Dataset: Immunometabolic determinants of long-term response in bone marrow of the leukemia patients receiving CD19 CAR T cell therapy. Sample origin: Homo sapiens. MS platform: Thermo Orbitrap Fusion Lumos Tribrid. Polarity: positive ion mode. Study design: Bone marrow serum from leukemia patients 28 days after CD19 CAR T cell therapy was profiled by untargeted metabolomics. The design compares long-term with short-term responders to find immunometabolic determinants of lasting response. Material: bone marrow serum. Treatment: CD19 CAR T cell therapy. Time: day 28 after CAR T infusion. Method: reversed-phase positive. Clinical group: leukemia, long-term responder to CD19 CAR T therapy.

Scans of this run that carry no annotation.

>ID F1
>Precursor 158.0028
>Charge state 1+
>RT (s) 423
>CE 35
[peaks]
41.0384 Th, 4
43.0177 Th, 4
56.9646 Th, 6
57.0696 Th, 4
60.9862 Th, 23
63.0019 Th, 5
67.0540 Th, 4
70.0649 Th, 6
74.9372 Th, 5
75.9350 Th, 13
78.9967 Th, 100
93.9457 Th, 5
97.0072 Th, 91
106.9915 Th, 46
116.9659 Th, 5
125.0021 Th, 17
//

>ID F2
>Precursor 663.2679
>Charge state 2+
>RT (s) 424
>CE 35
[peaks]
106.0494 Th, 7
120.0803 Th, 100
121.0835 Th, 31
149.5424 Th, 6
149.5781 Th, 9
149.5867 Th, 10
149.5957 Th, 21
149.6052 Th, 37
149.6154 Th, 46
149.6254 Th, 28
149.6345 Th, 11
149.6434 Th, 7
149.6526 Th, 7
149.6615 Th, 6
149.6708 Th, 5
149.6881 Th, 5
175.1264 Th, 6
178.2887 Th, 13
253.1179 Th, 16
279.9750 Th, 8
285.5741 Th, 6
287.7760 Th, 7
318.7080 Th, 7
418.6370 Th, 7
741.2806 Th, 6
775.5431 Th, 8
1117.5138 Th, 8
1303.0292 Th, 7
//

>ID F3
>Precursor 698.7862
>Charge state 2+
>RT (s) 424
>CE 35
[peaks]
120.0805 Th, 100
121.0839 Th, 5
159.0762 Th, 6
177.0869 Th, 68
178.2854 Th, 5
207.1126 Th, 7
230.0772 Th, 5
235.1077 Th, 11
240.1341 Th, 10
268.1289 Th, 5
324.1553 Th, 14
337.1506 Th, 6
382.1719 Th, 11
497.1987 Th, 13
610.7455 Th, 5
611.2434 Th, 10
654.2613 Th, 4
740.2836 Th, 23
741.2853 Th, 6
852.2999 Th, 5
869.3256 Th, 7
909.3218 Th, 6
926.3480 Th, 10
1073.4138 Th, 9
1074.4163 Th, 5
//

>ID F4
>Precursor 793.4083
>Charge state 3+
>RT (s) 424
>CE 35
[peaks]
149.6038 Th, 12
149.6138 Th, 16
149.6240 Th, 10
169.1328 Th, 7
183.1486 Th, 14
211.1433 Th, 7
213.0862 Th, 30
284.1234 Th, 17
339.2017 Th, 18
514.1766 Th, 28
622.3509 Th, 15
622.6843 Th, 9
716.7226 Th, 33
717.0569 Th, 49
717.3914 Th, 27
717.7244 Th, 8
755.4098 Th, 10
763.9247 Th, 49
764.4261 Th, 36
764.9270 Th, 12
793.4072 Th, 16
819.4442 Th, 8
924.5084 Th, 9
925.0114 Th, 10
933.0212 Th, 78
933.5225 Th, 100
934.0237 Th, 31
968.5430 Th, 7
//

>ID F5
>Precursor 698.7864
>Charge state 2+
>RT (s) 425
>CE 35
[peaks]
120.0805 Th, 100
121.0839 Th, 17
159.0762 Th, 6
177.0868 Th, 69
178.0902 Th, 7
178.2898 Th, 5
207.1126 Th, 6
230.0769 Th, 5
235.1076 Th, 11
240.1341 Th, 10
268.1288 Th, 4
324.1550 Th, 12
325.1582 Th, 5
337.1505 Th, 5
382.1715 Th, 7
497.1980 Th, 9
498.2011 Th, 5
611.2448 Th, 11
612.2440 Th, 4
645.7572 Th, 4
740.2830 Th, 12
741.2856 Th, 13
742.2874 Th, 5
870.3265 Th, 6
910.3252 Th, 5
927.3491 Th, 8
1074.4155 Th, 10
1075.4186 Th, 4
//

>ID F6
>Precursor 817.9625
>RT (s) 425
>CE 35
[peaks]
120.0803 Th, 14
178.2864 Th, 6
207.1122 Th, 6
267.1485 Th, 14
295.1436 Th, 6
657.5777 Th, 5
657.8289 Th, 4
736.1081 Th, 4
753.8670 Th, 5
754.1177 Th, 4
813.8979 Th, 4
814.8872 Th, 6
816.1207 Th, 4
816.3076 Th, 8
816.3986 Th, 5
817.9612 Th, 100
//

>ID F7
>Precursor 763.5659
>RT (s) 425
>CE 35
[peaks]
120.0803 Th, 12
178.2836 Th, 4
178.2935 Th, 3
207.1120 Th, 6
267.1484 Th, 11
295.1436 Th, 5
639.5682 Th, 4
657.3265 Th, 6
657.5779 Th, 10
657.8284 Th, 5
658.0783 Th, 3
675.0864 Th, 3
675.3365 Th, 11
675.5874 Th, 7
675.8376 Th, 5
702.8457 Th, 3
707.6022 Th, 3
735.8574 Th, 4
736.1077 Th, 4
736.3593 Th, 4
753.8676 Th, 4
760.9614 Th, 4
763.5644 Th, 100
//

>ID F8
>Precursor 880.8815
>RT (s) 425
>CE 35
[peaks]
120.0803 Th, 10
178.2912 Th, 7
207.1121 Th, 3
267.1485 Th, 10
295.1435 Th, 5
876.1071 Th, 4
876.4232 Th, 4
877.4950 Th, 4
878.4984 Th, 3
879.3401 Th, 4
880.8809 Th, 100
//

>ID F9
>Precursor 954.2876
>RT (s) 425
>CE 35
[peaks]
106.0122 Th, 6
106.0215 Th, 5
106.0400 Th, 5
106.0493 Th, 5
120.0802 Th, 13
149.6030 Th, 6
149.6132 Th, 8
149.6235 Th, 6
267.1484 Th, 13
295.1439 Th, 6
763.3967 Th, 5
897.7333 Th, 5
900.1130 Th, 5
946.5291 Th, 5
948.1977 Th, 5
950.5350 Th, 7
950.7049 Th, 5
952.5328 Th, 7
952.6190 Th, 13
952.7023 Th, 7
954.2868 Th, 100
//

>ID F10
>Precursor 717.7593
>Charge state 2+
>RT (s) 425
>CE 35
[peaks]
110.0707 Th, 1
120.0802 Th, 20
129.1016 Th, 2
136.0751 Th, 2
159.0911 Th, 2
177.0863 Th, 2
178.2883 Th, 4
207.1120 Th, 5
235.1071 Th, 2
325.0975 Th, 2
375.6212 Th, 2
434.1442 Th, 2
469.6624 Th, 2
470.1643 Th, 2
482.6504 Th, 3
527.1773 Th, 1
542.1873 Th, 3
615.7214 Th, 3
629.7184 Th, 2
649.1876 Th, 2
673.2360 Th, 2
673.7329 Th, 2
682.2398 Th, 4
682.7410 Th, 4
708.7527 Th, 2
709.2484 Th, 2
709.7462 Th, 2
717.7586 Th, 100
//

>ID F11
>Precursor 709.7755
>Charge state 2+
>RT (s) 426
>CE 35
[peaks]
120.0805 Th, 100
177.0869 Th, 48
207.1125 Th, 6
235.1077 Th, 8
324.1552 Th, 10
346.1368 Th, 6
519.1801 Th, 8
550.2268 Th, 7
571.2112 Th, 8
621.7354 Th, 6
665.2516 Th, 10
665.7526 Th, 7
700.7700 Th, 12
701.2668 Th, 14
709.7704 Th, 72
718.2791 Th, 6
734.2699 Th, 9
762.2623 Th, 6
863.3118 Th, 7
891.3063 Th, 6
948.3271 Th, 16
949.3281 Th, 5
1067.4010 Th, 12
1068.4027 Th, 7
1095.3953 Th, 21
1096.3982 Th, 9
1242.4633 Th, 10
1243.4667 Th, 6
//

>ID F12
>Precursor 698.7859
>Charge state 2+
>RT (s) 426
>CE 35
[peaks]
120.0805 Th, 100
121.0838 Th, 26
159.0762 Th, 7
177.0869 Th, 66
178.0902 Th, 12
207.1126 Th, 7
230.0773 Th, 4
235.1078 Th, 10
236.1112 Th, 5
240.1344 Th, 10
324.1557 Th, 11
325.1588 Th, 6
337.1510 Th, 5
382.1727 Th, 7
383.1761 Th, 4
497.2000 Th, 7
498.2027 Th, 7
611.7507 Th, 6
612.2479 Th, 6
655.2670 Th, 6
740.2867 Th, 9
741.2893 Th, 13
742.2917 Th, 10
871.3345 Th, 5
927.3553 Th, 7
928.3580 Th, 7
1074.4260 Th, 4
1075.4265 Th, 9
//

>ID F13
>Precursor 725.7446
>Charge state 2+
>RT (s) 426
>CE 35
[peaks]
120.0806 Th, 100
121.0839 Th, 8
177.0870 Th, 15
235.1078 Th, 4
324.1553 Th, 4
339.0747 Th, 4
436.0914 Th, 4
453.1183 Th, 5
550.1745 Th, 6
623.7083 Th, 7
624.2103 Th, 6
637.7056 Th, 7
646.2189 Th, 5
665.1609 Th, 10
681.2278 Th, 6
681.7294 Th, 4
688.2408 Th, 5
688.7427 Th, 4
703.2462 Th, 11
703.7477 Th, 9
716.7399 Th, 11
717.2398 Th, 9
725.7457 Th, 63
794.2021 Th, 5
980.2653 Th, 7
1126.3281 Th, 5
1127.3314 Th, 5
//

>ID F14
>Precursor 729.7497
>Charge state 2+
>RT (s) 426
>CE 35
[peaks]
120.0802 Th, 100
177.0865 Th, 6
217.0966 Th, 8
240.1337 Th, 8
382.1713 Th, 6
637.1453 Th, 6
655.1575 Th, 7
658.2091 Th, 8
658.7073 Th, 9
667.2147 Th, 26
667.7151 Th, 21
676.2191 Th, 34
676.7202 Th, 21
679.7299 Th, 6
680.2276 Th, 6
685.2214 Th, 7
688.7355 Th, 9
689.2346 Th, 9
693.7274 Th, 22
694.2266 Th, 20
702.2355 Th, 9
702.7332 Th, 45
703.2331 Th, 35
711.7383 Th, 27
712.2386 Th, 21
720.7411 Th, 12
721.2416 Th, 7
729.7461 Th, 24
//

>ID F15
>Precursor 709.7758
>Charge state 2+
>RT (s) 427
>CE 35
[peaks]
120.0806 Th, 100
121.0839 Th, 12
159.0762 Th, 5
177.0869 Th, 47
178.0903 Th, 5
207.1124 Th, 6
235.1076 Th, 8
324.1553 Th, 7
519.1801 Th, 4
622.2365 Th, 6
635.2021 Th, 5
657.2410 Th, 4
665.7532 Th, 7
666.2495 Th, 6
701.2713 Th, 10
701.7657 Th, 9
702.2596 Th, 6
735.2723 Th, 4
764.2441 Th, 4
948.3286 Th, 4
949.3314 Th, 9
950.3120 Th, 5
1068.4023 Th, 6
1069.3979 Th, 4
1096.3994 Th, 11
1097.3923 Th, 6
1215.4747 Th, 5
1243.4646 Th, 6
//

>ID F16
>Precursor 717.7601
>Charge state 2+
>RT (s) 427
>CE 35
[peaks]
120.0802 Th, 100
121.0836 Th, 14
177.0865 Th, 16
178.2864 Th, 20
207.1124 Th, 7
375.6209 Th, 10
434.6451 Th, 8
437.1447 Th, 7
469.6631 Th, 11
470.1638 Th, 17
470.6668 Th, 6
482.6522 Th, 7
483.1516 Th, 15
542.6885 Th, 12
584.6993 Th, 7
616.2230 Th, 15
630.2195 Th, 12
639.2258 Th, 9
659.7388 Th, 6
665.2274 Th, 6
673.7365 Th, 15
674.2318 Th, 10
682.7411 Th, 33
683.2436 Th, 15
709.2556 Th, 8
709.7515 Th, 18
710.2522 Th, 10
719.2620 Th, 100
//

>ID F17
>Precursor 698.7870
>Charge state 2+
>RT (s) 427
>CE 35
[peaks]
93.1348 Th, 5
97.3526 Th, 6
97.6115 Th, 5
115.6916 Th, 6
117.7896 Th, 7
120.0803 Th, 100
121.0837 Th, 32
132.1221 Th, 7
134.4369 Th, 7
166.5495 Th, 9
177.0865 Th, 62
178.0902 Th, 13
178.2859 Th, 20
184.4395 Th, 8
202.0815 Th, 9
215.9045 Th, 11
224.8329 Th, 8
227.8038 Th, 8
240.1342 Th, 8
299.4211 Th, 9
314.4094 Th, 9
599.7864 Th, 10
//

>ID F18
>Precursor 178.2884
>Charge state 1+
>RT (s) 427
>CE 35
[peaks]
43.0176 Th, 81
55.9341 Th, 100
58.0462 Th, 26
63.9420 Th, 57
68.9424 Th, 38
73.0281 Th, 63
79.0539 Th, 37
81.0698 Th, 41
91.0539 Th, 79
95.0489 Th, 32
105.0585 Th, 28
107.0727 Th, 36
120.1292 Th, 28
129.8894 Th, 29
//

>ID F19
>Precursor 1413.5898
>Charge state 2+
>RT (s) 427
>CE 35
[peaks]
120.0800 Th, 15
178.2906 Th, 25
240.1332 Th, 11
337.1498 Th, 6
382.1708 Th, 10
497.1976 Th, 23
594.2139 Th, 9
611.2403 Th, 14
657.2859 Th, 15
722.2736 Th, 8
723.2550 Th, 10
740.2834 Th, 61
851.3162 Th, 6
852.2986 Th, 14
869.3257 Th, 28
909.3221 Th, 14
926.3467 Th, 26
1045.4193 Th, 15
1056.3895 Th, 7
1073.4149 Th, 100
1074.4138 Th, 7
1129.4432 Th, 6
1220.4839 Th, 80
1289.5042 Th, 9
1307.5157 Th, 30
1378.5510 Th, 12
1379.5374 Th, 7
1396.5612 Th, 35
//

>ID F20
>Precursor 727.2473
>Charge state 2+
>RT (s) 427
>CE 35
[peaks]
120.0802 Th, 100
121.0835 Th, 12
177.0863 Th, 24
178.2836 Th, 42
178.2937 Th, 32
235.1076 Th, 4
240.1338 Th, 7
324.1545 Th, 9
497.1997 Th, 4
551.6740 Th, 4
639.2098 Th, 6
667.1624 Th, 6
682.2197 Th, 11
682.7198 Th, 8
683.2173 Th, 6
717.7394 Th, 14
718.2335 Th, 20
718.7360 Th, 13
719.2334 Th, 8
727.2458 Th, 97
982.2671 Th, 5
983.2686 Th, 5
1000.9080 Th, 4
1237.8834 Th, 4
1256.2150 Th, 4
//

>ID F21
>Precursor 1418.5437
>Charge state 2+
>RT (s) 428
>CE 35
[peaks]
149.6054 Th, 1
149.6158 Th, 1
157.6141 Th, 3
157.6225 Th, 1
447.1952 Th, 2
479.1890 Th, 2
519.1798 Th, 3
550.2263 Th, 2
608.2321 Th, 1
633.2228 Th, 1
679.2678 Th, 2
718.2792 Th, 1
734.2701 Th, 4
762.2632 Th, 2
764.2850 Th, 1
834.2903 Th, 1
851.3154 Th, 3
863.3122 Th, 3
891.3070 Th, 2
905.3272 Th, 1
922.3531 Th, 8
1067.4016 Th, 1
1214.4679 Th, 1
1347.5059 Th, 4
1400.5315 Th, 2
1401.5184 Th, 2
1418.5443 Th, 100
1422.4712 Th, 1
//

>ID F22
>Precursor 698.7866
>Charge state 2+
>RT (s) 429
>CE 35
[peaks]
120.0805 Th, 100
121.0838 Th, 7
159.0762 Th, 7
177.0869 Th, 75
178.2908 Th, 10
207.1127 Th, 8
235.1080 Th, 13
240.1344 Th, 14
268.1294 Th, 6
306.1456 Th, 5
324.1556 Th, 14
337.1508 Th, 6
345.1044 Th, 4
382.1730 Th, 6
480.1737 Th, 4
497.2000 Th, 9
498.1848 Th, 5
611.2443 Th, 5
612.2296 Th, 4
723.2621 Th, 5
740.2872 Th, 6
741.2738 Th, 16
742.2743 Th, 4
870.3149 Th, 6
909.3263 Th, 5
927.3391 Th, 8
1074.4097 Th, 9
//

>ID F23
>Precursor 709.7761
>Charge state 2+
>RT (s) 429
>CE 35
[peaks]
120.0806 Th, 100
121.0839 Th, 6
177.0869 Th, 43
207.1125 Th, 7
235.1076 Th, 10
240.1344 Th, 4
324.1550 Th, 9
346.1365 Th, 6
550.2263 Th, 5
571.2116 Th, 7
576.7069 Th, 6
622.2276 Th, 5
634.2046 Th, 5
656.7399 Th, 4
665.7451 Th, 6
666.2450 Th, 6
679.2679 Th, 5
701.2626 Th, 10
701.7614 Th, 8
709.7698 Th, 13
892.2945 Th, 4
948.3279 Th, 5
949.3129 Th, 11
1068.3870 Th, 8
1096.3811 Th, 14
1097.3809 Th, 8
1243.4514 Th, 6
1244.4501 Th, 4
//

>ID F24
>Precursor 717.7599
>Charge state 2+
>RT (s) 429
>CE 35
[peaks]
120.0803 Th, 100
121.0837 Th, 8
149.6062 Th, 11
149.6165 Th, 13
149.6263 Th, 9
177.0864 Th, 15
240.1336 Th, 9
367.6251 Th, 9
425.1396 Th, 10
434.1446 Th, 16
469.6629 Th, 25
470.1635 Th, 16
482.6529 Th, 9
483.1491 Th, 11
491.6581 Th, 13
492.1583 Th, 14
527.1763 Th, 43
527.6771 Th, 25
528.1793 Th, 11
584.6899 Th, 23
585.1909 Th, 14
616.2169 Th, 9
630.2131 Th, 8
674.2275 Th, 10
682.7357 Th, 16
683.4780 Th, 8
709.2485 Th, 15
709.7460 Th, 14
//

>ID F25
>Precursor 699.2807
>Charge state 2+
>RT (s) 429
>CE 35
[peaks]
120.0805 Th, 100
121.0838 Th, 18
159.0761 Th, 6
177.0869 Th, 81
178.0903 Th, 8
207.1126 Th, 8
235.1077 Th, 12
240.1343 Th, 9
268.1288 Th, 8
324.1551 Th, 11
345.1039 Th, 5
474.1462 Th, 4
497.1984 Th, 4
611.7422 Th, 4
741.2711 Th, 11
742.2769 Th, 11
743.2773 Th, 4
870.3154 Th, 4
871.3184 Th, 5
910.3238 Th, 6
927.3351 Th, 6
928.3376 Th, 5
1075.4099 Th, 10
//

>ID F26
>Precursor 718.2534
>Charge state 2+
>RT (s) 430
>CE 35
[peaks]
110.0707 Th, 2
120.0802 Th, 17
177.0866 Th, 2
178.2924 Th, 3
434.1447 Th, 2
469.6630 Th, 5
470.1618 Th, 2
482.6515 Th, 2
483.1489 Th, 2
491.6581 Th, 4
492.1569 Th, 2
527.1761 Th, 8
527.6769 Th, 3
549.1718 Th, 2
584.6900 Th, 4
585.1906 Th, 2
674.2276 Th, 2
682.7330 Th, 2
683.0476 Th, 2
683.1891 Th, 2
683.3329 Th, 2
683.4780 Th, 2
683.6201 Th, 2
683.7634 Th, 2
709.2472 Th, 3
709.7448 Th, 2
718.2523 Th, 100
797.2231 Th, 2
//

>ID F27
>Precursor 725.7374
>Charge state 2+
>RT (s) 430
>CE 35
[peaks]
120.0803 Th, 100
121.0836 Th, 5
133.0966 Th, 4
149.5970 Th, 5
149.6068 Th, 8
149.6173 Th, 9
149.6274 Th, 6
165.1018 Th, 4
177.0864 Th, 23
207.1121 Th, 4
235.1071 Th, 7
240.1338 Th, 9
324.1543 Th, 5
339.0735 Th, 4
436.0904 Th, 7
592.6745 Th, 4
624.2018 Th, 7
681.7181 Th, 5
688.7355 Th, 4
703.2442 Th, 5
703.7393 Th, 12
704.2417 Th, 6
716.7347 Th, 4
717.2326 Th, 11
725.7424 Th, 37
1127.3125 Th, 5
//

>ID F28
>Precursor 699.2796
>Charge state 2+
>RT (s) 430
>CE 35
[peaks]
120.0803 Th, 100
121.0836 Th, 7
159.0759 Th, 6
177.0864 Th, 74
178.0899 Th, 4
185.0552 Th, 6
207.1121 Th, 8
231.0602 Th, 4
235.1072 Th, 15
240.1336 Th, 11
244.0920 Th, 5
306.1435 Th, 5
324.1546 Th, 15
337.1494 Th, 5
345.1032 Th, 4
382.1721 Th, 5
497.1975 Th, 10
498.1828 Th, 5
611.2401 Th, 6
645.7501 Th, 4
723.2571 Th, 5
740.2830 Th, 5
741.2676 Th, 15
742.2720 Th, 5
870.3089 Th, 6
909.3194 Th, 6
927.3338 Th, 9
1074.4023 Th, 10
//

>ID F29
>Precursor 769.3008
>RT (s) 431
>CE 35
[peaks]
120.0805 Th, 13
178.2858 Th, 6
207.1127 Th, 32
208.1160 Th, 4
235.1078 Th, 12
639.8210 Th, 5
657.3301 Th, 9
657.5808 Th, 12
657.8329 Th, 7
658.0823 Th, 5
675.0900 Th, 8
675.3403 Th, 11
675.5905 Th, 9
735.8605 Th, 4
736.3627 Th, 6
736.6148 Th, 5
753.6234 Th, 5
753.8707 Th, 5
754.1223 Th, 4
769.3039 Th, 100
//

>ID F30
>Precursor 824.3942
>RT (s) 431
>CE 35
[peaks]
120.0805 Th, 12
178.2854 Th, 6
207.1127 Th, 31
235.1078 Th, 13
657.5801 Th, 5
657.8329 Th, 5
675.3406 Th, 6
754.1213 Th, 5
816.3096 Th, 9
816.4030 Th, 6
816.5934 Th, 5
824.3962 Th, 100
//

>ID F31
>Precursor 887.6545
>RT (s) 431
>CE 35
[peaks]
120.0805 Th, 12
178.2832 Th, 6
178.2932 Th, 6
207.1126 Th, 35
235.1078 Th, 15
753.8691 Th, 6
763.4011 Th, 7
884.5128 Th, 6
887.6550 Th, 100
//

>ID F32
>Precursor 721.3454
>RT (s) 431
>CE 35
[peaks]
120.0804 Th, 13
129.1019 Th, 7
178.2849 Th, 9
207.1125 Th, 36
235.1077 Th, 14
639.5712 Th, 8
639.8211 Th, 9
640.0725 Th, 9
640.3232 Th, 5
657.3302 Th, 13
657.5807 Th, 24
657.8318 Th, 14
658.0823 Th, 6
675.0892 Th, 15
675.3398 Th, 21
675.5906 Th, 15
675.8412 Th, 10
703.0973 Th, 6
721.3465 Th, 100
//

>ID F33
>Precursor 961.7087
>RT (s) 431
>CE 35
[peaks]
106.8274 Th, 12
106.8366 Th, 16
120.0803 Th, 17
207.1122 Th, 52
235.1072 Th, 21
763.8990 Th, 13
941.6971 Th, 14
941.9475 Th, 11
957.7889 Th, 13
957.8733 Th, 16
959.7888 Th, 12
959.9527 Th, 13
960.0419 Th, 25
961.7078 Th, 100
//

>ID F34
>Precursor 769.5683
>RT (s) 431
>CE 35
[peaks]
120.0803 Th, 18
178.2867 Th, 23
207.1121 Th, 44
235.1071 Th, 22
639.5674 Th, 8
657.3264 Th, 16
657.5775 Th, 19
657.8283 Th, 10
675.0866 Th, 12
675.3376 Th, 15
675.5869 Th, 10
675.8377 Th, 9
735.8568 Th, 8
736.1068 Th, 13
753.6187 Th, 8
754.1180 Th, 9
764.6192 Th, 8
765.5590 Th, 7
769.5681 Th, 100
//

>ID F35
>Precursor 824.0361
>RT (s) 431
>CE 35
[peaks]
120.0803 Th, 19
178.2910 Th, 9
207.1121 Th, 47
235.1073 Th, 20
657.5760 Th, 10
675.3356 Th, 11
753.8680 Th, 7
807.5274 Th, 10
816.3041 Th, 12
816.3970 Th, 12
818.0332 Th, 12
820.8900 Th, 13
821.2428 Th, 8
824.0329 Th, 100
//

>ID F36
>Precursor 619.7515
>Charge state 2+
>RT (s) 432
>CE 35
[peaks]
120.0805 Th, 100
121.0838 Th, 5
166.0860 Th, 58
177.1021 Th, 6
240.1341 Th, 5
313.1548 Th, 5
497.2000 Th, 7
611.2432 Th, 5
740.2866 Th, 13
741.2885 Th, 4
926.3503 Th, 6
//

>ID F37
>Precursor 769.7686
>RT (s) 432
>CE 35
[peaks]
120.0803 Th, 37
149.5993 Th, 22
149.6089 Th, 36
149.6195 Th, 37
149.6293 Th, 23
207.1121 Th, 100
235.1070 Th, 37
657.3287 Th, 20
657.5785 Th, 17
657.8287 Th, 24
675.3358 Th, 45
675.5879 Th, 26
675.8396 Th, 17
702.8458 Th, 15
703.3438 Th, 16
707.8486 Th, 16
735.8561 Th, 26
736.1082 Th, 17
736.3569 Th, 18
766.2946 Th, 16
767.3610 Th, 15
768.0979 Th, 18
769.7684 Th, 60
//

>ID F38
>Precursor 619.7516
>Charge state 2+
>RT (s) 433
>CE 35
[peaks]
120.0803 Th, 100
121.0836 Th, 18
166.0857 Th, 54
167.0890 Th, 12
177.1018 Th, 6
178.2922 Th, 4
240.1338 Th, 5
313.1541 Th, 5
497.1977 Th, 5
740.2833 Th, 6
741.2852 Th, 8
927.3477 Th, 5
//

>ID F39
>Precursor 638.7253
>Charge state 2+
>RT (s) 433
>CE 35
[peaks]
120.0803 Th, 23
121.0836 Th, 1
149.6092 Th, 2
149.6194 Th, 2
166.0856 Th, 3
311.0999 Th, 2
323.1015 Th, 1
325.0973 Th, 4
375.6210 Th, 4
389.6190 Th, 2
431.6290 Th, 1
437.1446 Th, 2
440.1423 Th, 2
454.1393 Th, 3
482.6506 Th, 5
483.1469 Th, 2
491.6555 Th, 7
492.1573 Th, 2
542.1860 Th, 2
542.6854 Th, 2
556.1841 Th, 2
556.6791 Th, 2
565.1898 Th, 13
565.6906 Th, 7
616.1547 Th, 1
630.2130 Th, 2
638.7237 Th, 100
649.1865 Th, 2
//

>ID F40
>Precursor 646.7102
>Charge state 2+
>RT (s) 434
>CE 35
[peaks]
104.0619 Th, 10
105.0697 Th, 6
120.0806 Th, 100
121.0839 Th, 7
122.0962 Th, 5
131.0490 Th, 14
166.0861 Th, 20
177.1021 Th, 7
178.2873 Th, 10
252.1380 Th, 9
285.0639 Th, 6
333.0842 Th, 6
339.0743 Th, 5
381.0122 Th, 4
436.0905 Th, 6
453.1184 Th, 6
490.6379 Th, 7
550.1738 Th, 46
550.6752 Th, 31
551.1766 Th, 9
564.1710 Th, 7
624.2103 Th, 6
624.7124 Th, 7
638.2021 Th, 5
646.7101 Th, 65
665.1600 Th, 11
794.2010 Th, 5
980.2668 Th, 6
//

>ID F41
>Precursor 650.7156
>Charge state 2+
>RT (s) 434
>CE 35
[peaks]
120.0803 Th, 100
121.0836 Th, 7
149.6176 Th, 4
166.0857 Th, 23
554.1768 Th, 4
641.7085 Th, 6
642.2090 Th, 4
650.7120 Th, 13
655.1573 Th, 4
//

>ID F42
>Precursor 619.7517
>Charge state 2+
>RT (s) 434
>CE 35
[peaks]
120.0803 Th, 100
121.0837 Th, 29
145.9203 Th, 4
166.0857 Th, 44
167.0890 Th, 12
177.1015 Th, 6
178.2831 Th, 9
178.2912 Th, 12
250.1968 Th, 5
257.5919 Th, 4
259.8638 Th, 5
290.0461 Th, 4
313.1547 Th, 6
454.5235 Th, 5
741.2864 Th, 6
742.2861 Th, 5
778.3876 Th, 5
984.5201 Th, 5
//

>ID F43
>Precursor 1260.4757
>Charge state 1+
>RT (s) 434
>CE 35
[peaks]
227.0629 Th, 7
245.0891 Th, 6
266.0739 Th, 7
367.1214 Th, 12
374.1317 Th, 8
376.1579 Th, 8
395.1163 Th, 6
404.1533 Th, 9
421.1795 Th, 5
422.1642 Th, 5
447.1953 Th, 51
453.1216 Th, 10
470.1482 Th, 31
519.1796 Th, 32
571.2115 Th, 7
600.1899 Th, 7
605.2279 Th, 7
617.2167 Th, 31
633.2225 Th, 12
734.2700 Th, 30
747.2571 Th, 11
762.2657 Th, 12
764.2842 Th, 45
863.3120 Th, 15
891.3062 Th, 8
966.3388 Th, 8
1113.4070 Th, 18
1260.4760 Th, 100
//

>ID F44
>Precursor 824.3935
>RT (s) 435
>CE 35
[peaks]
120.0803 Th, 12
207.1122 Th, 34
235.1073 Th, 13
675.3378 Th, 8
753.8654 Th, 8
816.2152 Th, 6
816.3076 Th, 12
824.3934 Th, 100
//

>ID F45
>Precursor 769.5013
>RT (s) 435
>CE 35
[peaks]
120.0803 Th, 13
207.1121 Th, 38
235.1073 Th, 15
657.3270 Th, 10
657.5773 Th, 13
657.8284 Th, 8
658.0783 Th, 7
675.0855 Th, 6
675.3372 Th, 14
675.5865 Th, 9
703.0926 Th, 6
735.8575 Th, 5
754.1170 Th, 5
765.9500 Th, 6
766.1675 Th, 5
767.2990 Th, 6
769.4999 Th, 100
//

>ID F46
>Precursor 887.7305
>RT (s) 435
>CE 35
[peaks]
120.0803 Th, 12
178.2869 Th, 27
207.1121 Th, 36
235.1072 Th, 13
869.8004 Th, 10
881.2630 Th, 7
883.1080 Th, 13
883.3370 Th, 10
885.2625 Th, 12
885.4268 Th, 10
887.7293 Th, 100
//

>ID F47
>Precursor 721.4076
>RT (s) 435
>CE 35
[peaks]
120.0804 Th, 20
207.1121 Th, 45
235.1072 Th, 16
639.8182 Th, 21
657.3257 Th, 14
657.5777 Th, 29
657.8281 Th, 21
658.0794 Th, 10
675.0856 Th, 16
675.3375 Th, 19
675.5877 Th, 28
703.0962 Th, 7
703.3465 Th, 7
717.8407 Th, 8
717.9688 Th, 8
721.4061 Th, 100
//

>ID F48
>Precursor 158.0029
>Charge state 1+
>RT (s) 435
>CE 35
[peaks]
56.9646 Th, 4
58.0649 Th, 4
60.9862 Th, 19
70.0648 Th, 8
74.9374 Th, 5
75.9351 Th, 17
78.9967 Th, 100
80.9447 Th, 6
93.9456 Th, 6
95.0850 Th, 4
97.0072 Th, 87
106.9915 Th, 48
116.9616 Th, 4
125.0022 Th, 20
//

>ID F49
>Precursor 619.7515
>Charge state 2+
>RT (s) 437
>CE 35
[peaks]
120.0803 Th, 100
121.0836 Th, 8
166.0857 Th, 52
177.1015 Th, 5
230.0765 Th, 4
240.1335 Th, 7
313.1542 Th, 4
332.1271 Th, 7
740.2825 Th, 5
741.2737 Th, 6
//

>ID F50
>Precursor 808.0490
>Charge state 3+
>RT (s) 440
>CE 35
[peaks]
110.0708 Th, 80
133.0602 Th, 92
178.2849 Th, 50
230.0768 Th, 53
247.1029 Th, 88
340.1241 Th, 52
427.1561 Th, 52
802.3762 Th, 68
802.7067 Th, 70
806.4097 Th, 46
892.4321 Th, 52
892.9335 Th, 45
965.9673 Th, 88
966.4672 Th, 98
966.9697 Th, 38
969.4590 Th, 43
1009.4825 Th, 67
1009.9846 Th, 72
1043.9946 Th, 36
1052.9994 Th, 42
1053.4977 Th, 60
1080.0111 Th, 45
1088.5181 Th, 82
1089.0182 Th, 100
1089.5189 Th, 42
1145.5372 Th, 57
1146.0381 Th, 97
1146.5361 Th, 66
//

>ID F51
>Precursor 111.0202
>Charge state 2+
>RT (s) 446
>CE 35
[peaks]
42.0336 Th, 50
43.0177 Th, 32
55.0540 Th, 17
56.9646 Th, 11
57.9346 Th, 6
67.5096 Th, 6
72.9368 Th, 7
75.9350 Th, 11
79.0174 Th, 8
79.4975 Th, 11
83.0600 Th, 8
87.0037 Th, 9
87.5053 Th, 6
88.0039 Th, 41
88.5028 Th, 100
93.0695 Th, 10
97.0091 Th, 21
97.5080 Th, 8
99.5118 Th, 9
100.0107 Th, 13
113.9632 Th, 17
115.9636 Th, 26
116.9615 Th, 41
116.9714 Th, 8
133.9742 Th, 13
149.6060 Th, 10
149.6166 Th, 12
149.6266 Th, 8
//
